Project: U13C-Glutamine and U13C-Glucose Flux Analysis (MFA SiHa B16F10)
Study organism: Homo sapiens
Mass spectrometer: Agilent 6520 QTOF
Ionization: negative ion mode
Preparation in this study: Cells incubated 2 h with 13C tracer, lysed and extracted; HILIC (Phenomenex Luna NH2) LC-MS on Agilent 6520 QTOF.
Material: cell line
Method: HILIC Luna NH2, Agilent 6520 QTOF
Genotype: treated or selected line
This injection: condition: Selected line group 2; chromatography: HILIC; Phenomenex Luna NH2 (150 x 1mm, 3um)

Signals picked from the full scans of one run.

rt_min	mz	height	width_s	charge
0.20	965.998	2.1e4	4	-
0.20	1040.037	2.0e4	4	1
0.20	982.996	5.2e3	4	-
0.27	965.999	2.0e4	4	-
0.27	1040.038	1.9e4	4	-
0.27	982.996	6.2e3	4	-
2.09	263.098	4.5e3	35	-
2.19	186.973	4.3e3	32	-
2.27	343.170	6.1e3	25	1
2.30	205.159	8.4e3	27	-
2.30	474.222	5.8e3	29	1
2.37	473.217	1.9e4	25	-
2.39	445.186	3.6e4	26	1
2.47	59.015	1.2e4	43	-
2.47	178.087	8.6e3	24	-
2.49	551.344	5.0e3	12	-
2.49	701.590	4.6e3	15	1
2.50	239.059	2.0e4	10	1
2.50	165.042	1.8e4	10	1
2.50	313.078	1.5e4	10	1
2.50	285.098	7.1e3	14	1
2.50	149.009	4.6e3	10	1
2.50	677.547	4.2e3	19	1
2.52	405.156	2.4e4	13	1
2.52	223.033	1.6e4	9	-
2.52	641.572	9.6e3	12	1
2.52	599.232	6.6e3	19	-
2.52	199.091	6.5e3	23	-
2.52	255.232	5.8e3	23	1
2.52	281.105	5.0e3	31	-
2.54	996.011	1.3e4	22	-
2.54	211.078	9.9e3	11	1
2.54	331.267	9.5e3	6	1
2.54	966.997	8.5e3	16	-
2.54	966.000	7.3e3	20	-
2.54	441.133	6.1e3	13	1
2.54	93.035	5.5e3	10	-
2.55	233.154	4.5e3	11	-
2.57	271.100	9.9e3	15	1
2.57	235.181	4.8e3	11	-
2.60	391.288	9.3e3	31	1
2.60	417.072	6.1e3	15	1
2.62	580.361	1.1e4	16	1
2.62	556.333	4.9e3	15	-
2.65	554.345	1.2e4	15	1
2.65	583.369	7.2e3	14	1
2.67	557.351	5.9e3	14	-
2.70	388.154	2.8e4	16	1
2.82	217.036	4.4e3	106	-
2.84	215.033	1.1e4	88	-
2.84	245.077	5.8e3	36	-
2.95	733.549	1.2e4	20	1
2.95	868.517	4.9e3	18	1
2.97	865.502	1.2e4	18	1
2.97	421.226	1.2e4	15	1
3.00	735.540	4.7e3	24	-
3.07	759.565	2.1e4	22	1
3.09	465.303	4.6e4	17	1
3.09	293.178	1.2e4	16	1
3.09	283.031	4.3e3	43	-
3.14	819.518	1.5e4	18	1
3.14	467.307	5.5e3	24	1
3.14	309.174	4.7e3	16	-
3.17	822.531	5.6e3	20	1
3.17	279.163	5.2e3	14	-
3.19	265.147	3.2e4	15	1
3.19	436.282	9.6e3	20	1
3.19	339.199	8.8e3	16	1
3.19	821.529	5.8e3	23	-
3.19	526.292	4.3e3	21	-
3.20	367.105	1.6e4	65	-
3.20	500.277	1.3e4	19	1
3.20	464.312	6.8e3	20	-
3.20	524.278	4.8e3	18	-
3.20	462.299	4.6e3	20	-
3.22	325.183	1.6e4	15	1
3.22	747.562	8.4e3	21	-
3.24	478.294	1.1e4	19	1
3.24	369.120	1.0e4	58	-
3.25	480.308	1.2e4	19	1
3.25	492.344	8.9e3	20	1
3.25	368.116	4.4e3	60	-
3.30	311.168	1.4e4	14	-
3.30	315.119	4.9e3	29	1
3.34	375.140	3.8e4	83	-
3.34	417.072	9.5e3	3	-
3.34	289.051	7.6e3	114	-
3.34	380.157	7.4e3	81	-
3.34	345.130	4.6e3	48	-
3.35	373.125	1.1e5	73	-
3.37	221.052	4.8e4	106	-
3.37	374.137	1.7e4	83	-
3.37	223.050	1.7e4	107	-
3.37	381.158	1.5e4	81	-
3.39	372.127	3.3e4	72	-
3.39	297.152	4.5e3	16	1
3.40	559.208	7.9e3	86	-
3.45	209.084	8.7e3	16	-
3.50	687.543	6.5e3	27	1
3.52	761.580	5.1e4	29	1
3.52	765.569	4.4e3	43	-
3.54	719.486	1.0e4	19	1
3.54	513.318	9.8e3	17	-
3.55	327.233	1.3e4	19	-
3.55	723.505	4.5e3	70	-
3.59	745.503	8.7e3	21	1
3.59	616.470	8.3e3	29	-
3.59	764.567	7.3e3	43	-
3.60	514.316	1.0e4	19	1
3.60	328.233	7.5e3	18	-
3.60	329.246	5.6e3	18	-
3.60	737.517	4.3e3	55	-
3.64	371.154	4.8e3	53	-
3.65	469.346	2.4e4	18	1
3.65	467.330	1.5e4	19	1
3.65	303.232	7.8e3	18	1
3.65	371.150	5.2e3	24	-
3.67	281.248	6.4e4	17	1
3.69	283.264	1.2e5	19	1
3.69	113.024	5.6e3	82	-
3.69	301.216	5.5e3	17	1
3.70	241.073	1.5e4	18	-
3.72	279.232	9.3e3	17	1
3.74	187.006	2.6e4	14	-
3.74	89.039	1.6e4	84	-
3.74	269.247	5.8e3	15	1
3.74	442.319	5.1e3	21	-
3.77	261.252	4.5e3	17	1
3.77	267.233	4.3e3	17	1
3.79	255.233	1.7e5	18	1
3.79	441.316	2.5e4	19	-
3.79	832.654	9.5e3	28	1
3.80	227.099	5.2e3	56	-
3.80	297.243	4.9e3	18	-
3.84	253.217	1.9e4	18	1
3.84	722.502	1.0e4	51	-
3.84	212.089	5.7e3	44	-
3.84	724.508	5.1e3	41	-
3.85	774.536	2.1e4	29	-
3.87	747.518	8.5e4	26	1
3.87	753.537	4.2e4	26	1
3.87	756.547	1.5e4	26	-
3.87	757.551	1.2e4	28	-
3.87	241.216	7.3e3	20	1
3.89	750.528	7.2e4	26	1
3.89	776.548	3.2e4	28	1
3.89	721.501	2.2e4	44	-
3.89	779.554	1.2e4	29	1
3.89	758.554	1.1e4	26	-
3.89	759.555	8.5e3	28	-
3.89	760.557	6.9e3	27	-
3.90	283.163	1.5e4	35	1
3.92	773.533	4.2e4	28	-
3.92	311.154	1.1e4	50	-
3.94	482.175	4.4e3	22	-
3.95	318.177	1.6e4	43	-
3.95	227.201	1.1e4	20	-
3.97	100.031	7.7e3	80	-
3.99	130.087	9.7e5	47	1
3.99	312.164	1.0e4	39	-
3.99	299.138	4.5e3	37	-
4.00	316.171	7.4e5	44	1
4.00	181.071	3.8e4	79	1
4.02	310.150	7.5e4	48	-
4.04	315.167	4.0e4	45	-
4.09	110.045	6.4e3	58	-
4.09	736.497	6.3e3	44	-
4.09	705.508	6.2e3	30	1
4.12	187.090	1.5e4	76	-
4.12	157.036	8.8e3	38	-
4.12	154.062	7.9e3	61	-
4.12	132.092	6.8e3	46	-
4.12	269.210	5.8e3	21	-
4.14	379.145	2.0e5	75	-
4.14	118.041	5.4e4	82	-
4.14	149.054	2.1e4	67	-
4.14	342.160	4.8e3	63	-
4.15	378.146	7.1e4	75	-
4.15	123.048	4.8e4	62	-
4.15	565.228	1.9e4	69	-
4.15	860.531	1.1e4	23	-
4.17	857.519	1.7e4	21	1
4.19	167.065	3.3e4	60	-
4.19	883.534	2.4e4	22	1
4.20	105.038	1.9e4	68	-
4.20	430.220	9.3e3	18	1
4.20	377.145	9.1e3	81	-
4.20	859.531	8.3e3	25	-
4.22	185.076	2.9e5	56	-
4.22	184.072	1.8e4	55	-
4.22	74.025	1.7e4	68	-
4.22	762.516	1.1e4	22	-
4.22	564.229	8.7e3	70	-
4.24	92.035	9.0e4	66	-
4.24	61.021	4.0e4	73	-
4.24	136.051	1.0e4	64	-
4.24	909.551	7.7e3	29	1
4.24	862.550	5.8e3	63	-
4.25	869.556	6.3e3	24	1
4.25	833.519	5.6e3	23	1
4.29	720.496	2.4e4	30	-
4.29	244.137	7.1e3	23	-
4.29	836.534	7.0e3	61	-
4.30	912.566	5.9e3	48	1
4.34	243.063	1.2e4	52	1
4.37	304.160	5.7e3	39	-
4.39	886.552	3.4e4	55	-
4.40	890.569	5.6e3	63	-
4.42	285.111	4.8e3	24	-
4.45	302.155	2.7e5	40	1
4.47	269.147	1.0e4	40	-
4.49	301.151	1.5e4	43	-
4.49	484.237	6.2e3	43	-
4.50	1040.037	8.5e3	5	1
4.52	911.564	7.8e3	50	-
4.52	171.138	7.1e3	28	-
4.59	88.041	6.5e3	82	-
4.59	285.108	5.3e3	19	-
4.60	885.549	6.1e4	48	-
4.60	297.138	7.1e3	48	-
4.60	187.090	5.3e3	10	-
4.62	253.123	4.5e3	25	-
4.64	838.544	6.3e3	51	-
4.65	470.227	7.8e3	33	-
4.67	296.134	5.0e4	46	-
4.69	116.072	5.4e5	53	1
4.69	406.156	4.4e3	50	-
4.70	255.132	1.2e4	27	-
4.72	887.558	2.1e4	65	1
4.72	271.102	9.6e3	40	-
4.74	891.572	4.6e3	56	-
4.77	775.548	1.3e4	39	-
4.77	465.172	4.4e3	56	-
4.79	157.123	3.6e4	28	-
4.79	835.533	1.0e4	49	-
4.80	778.558	6.2e3	37	-
4.82	405.153	1.3e4	222	-
4.87	861.548	8.6e3	67	-
4.89	350.154	1.8e5	25	-
4.89	351.152	2.4e4	24	1
4.89	349.151	1.1e4	23	-
4.89	317.138	5.4e3	6	-
4.92	289.100	1.1e4	32	-
4.94	165.074	6.5e4	34	1
4.94	518.227	1.5e4	32	-
4.95	147.045	3.8e4	34	-
4.95	193.052	5.3e3	35	-
4.97	519.178	1.2e4	26	1
4.97	790.555	4.8e3	56	1
4.99	164.071	6.8e5	32	-
4.99	344.134	6.1e4	35	1
5.00	192.048	2.8e4	28	-
5.00	315.139	1.7e4	24	-
5.02	333.092	2.6e4	31	-
5.02	738.507	4.2e3	41	-
5.04	129.055	1.6e5	34	-
5.05	367.106	5.3e3	40	-
5.05	376.145	4.6e3	36	-
5.09	493.194	4.6e4	21	1
5.10	323.106	2.0e4	31	1
5.10	143.107	5.5e3	36	-
5.12	389.164	3.9e4	25	-
5.12	746.512	1.6e4	52	-
5.12	484.220	5.6e3	57	-
5.14	498.288	6.9e3	28	-
5.15	487.174	1.0e4	29	-
5.15	764.523	7.3e3	89	-
5.15	641.210	4.4e3	21	1
5.17	334.126	2.7e4	33	-
5.17	390.157	1.0e4	28	-
5.17	335.117	5.6e3	33	-
5.19	307.112	2.8e5	34	1
5.19	229.134	2.0e4	36	1
5.19	356.135	4.6e3	32	-
5.20	615.230	3.1e4	26	1
5.20	233.092	5.2e3	39	-
5.20	429.156	4.4e3	24	1
5.22	383.145	2.9e4	31	-
5.22	557.238	6.9e3	28	1
5.27	203.082	1.7e5	30	1
5.27	150.040	4.8e3	38	-
5.29	310.135	6.6e3	15	-
5.29	343.090	5.6e3	56	-
5.29	661.267	5.2e3	38	-
5.29	772.528	4.9e3	60	-
5.30	148.043	8.7e4	41	-
5.32	61.989	8.7e3	27	-
5.32	384.148	5.7e3	32	-
5.34	370.107	2.5e4	28	1
5.37	460.182	7.3e3	29	1
5.39	328.107	2.0e4	42	-
5.42	115.041	1.1e4	44	-
5.47	248.971	1.1e4	374	-
5.54	240.080	4.9e3	65	-
5.55	502.200	5.1e3	44	-
5.57	221.049	4.9e3	16	-
5.59	239.076	4.4e4	79	-
5.59	181.063	4.2e3	48	-
5.62	180.059	1.5e4	77	-
5.62	389.147	5.0e3	4	-
5.67	179.055	2.0e5	82	-
5.69	359.119	8.0e3	44	-
5.69	221.012	7.4e3	49	-
5.74	161.045	1.0e4	89	-
5.74	201.037	5.0e3	51	-
5.80	114.056	1.2e4	48	-
5.92	864.569	6.5e3	47	1
5.94	242.175	1.0e4	32	1
5.95	221.048	6.1e3	37	-
5.97	866.577	4.8e3	55	-
6.02	722.512	2.7e4	50	1
6.04	863.565	1.3e4	46	-
6.14	751.538	5.0e3	54	-
6.15	371.059	1.4e4	31	-
6.19	192.065	1.8e4	82	-
6.22	749.531	1.2e4	54	-
6.27	748.528	2.3e4	53	-
6.29	221.042	5.1e3	7	-
6.37	774.544	4.7e3	49	-
6.44	171.006	1.1e4	75	-
6.47	389.126	7.8e3	84	-
6.49	316.116	3.0e4	96	-
6.50	353.148	1.2e4	168	-
6.50	245.090	5.6e3	86	-
6.52	154.946	7.4e3	143	-
6.54	318.100	8.8e3	81	-
6.54	352.081	5.2e3	62	-
6.60	130.053	8.8e3	64	-
6.62	242.079	1.8e4	99	-
6.69	319.126	1.0e4	93	-
6.72	317.120	4.5e3	90	-
6.74	172.956	1.1e4	147	-
7.04	834.529	7.0e3	59	-
7.05	440.177	7.9e3	36	-
7.07	534.221	1.1e4	34	1
7.07	596.524	4.3e3	41	1
7.09	437.167	2.6e4	36	1
7.10	202.047	8.8e3	65	-
7.10	399.095	5.6e3	55	-
7.12	366.148	5.8e3	54	-
7.14	939.643	4.4e3	48	-
7.15	176.039	1.1e4	103	-
7.15	360.127	4.2e3	47	-
7.17	819.594	8.3e3	64	-
7.19	406.155	5.6e3	83	-
7.20	383.120	1.4e4	54	-
7.20	820.583	6.3e3	68	-
7.20	392.137	4.5e3	60	-
7.20	822.599	4.4e3	68	-
7.25	818.590	1.6e4	63	-
7.25	821.596	8.3e3	64	-
7.27	163.038	9.7e3	61	-
7.30	182.070	4.8e3	58	-
7.32	285.098	5.4e3	204	-
7.37	478.161	7.0e3	42	-
7.37	384.122	4.4e3	54	-
7.47	381.108	6.7e3	45	-
7.47	130.084	4.3e3	12	-
7.49	181.068	3.7e4	62	-
7.54	126.002	4.4e3	65	-
7.57	180.065	3.5e5	62	-
7.64	327.061	9.0e3	42	1
7.64	262.068	4.5e3	64	-
7.67	836.543	9.8e3	62	1
7.67	844.605	4.4e3	60	-
7.74	716.522	4.5e3	64	1
7.77	146.026	5.2e3	85	-
7.79	124.006	7.9e4	68	-
7.82	766.538	1.4e4	63	1
7.97	271.002	4.5e3	57	-
8.14	389.122	7.1e3	99	1
8.20	742.537	5.9e3	78	-
8.24	249.030	5.5e3	16	-
8.35	178.048	1.8e4	104	-
8.35	786.528	7.0e3	71	-
8.39	760.512	6.6e3	68	-
8.49	265.145	5.0e3	129	-
8.54	794.548	4.5e3	62	-
8.62	774.535	4.3e3	76	-
8.69	812.543	4.7e3	60	1
8.77	325.027	6.4e3	117	-
8.84	838.557	4.5e3	64	1
8.90	750.542	7.4e3	82	1
8.90	367.241	6.1e3	126	-
8.92	442.133	4.3e3	123	-
8.97	417.070	1.3e4	4	-
8.99	118.048	1.3e5	72	-
8.99	441.130	1.2e4	133	-
9.04	74.023	1.6e4	74	-
9.07	218.078	5.9e3	46	-
9.15	443.129	5.5e3	134	-
9.15	274.049	4.4e3	118	-
9.17	219.075	2.0e4	52	-
9.17	345.087	5.5e3	113	1
9.19	216.065	1.5e4	54	-
9.19	223.047	1.2e4	85	-
9.24	780.564	5.6e3	87	-
9.24	215.064	5.2e3	49	-
9.25	221.050	3.3e4	94	-
9.25	215.030	7.0e3	79	-
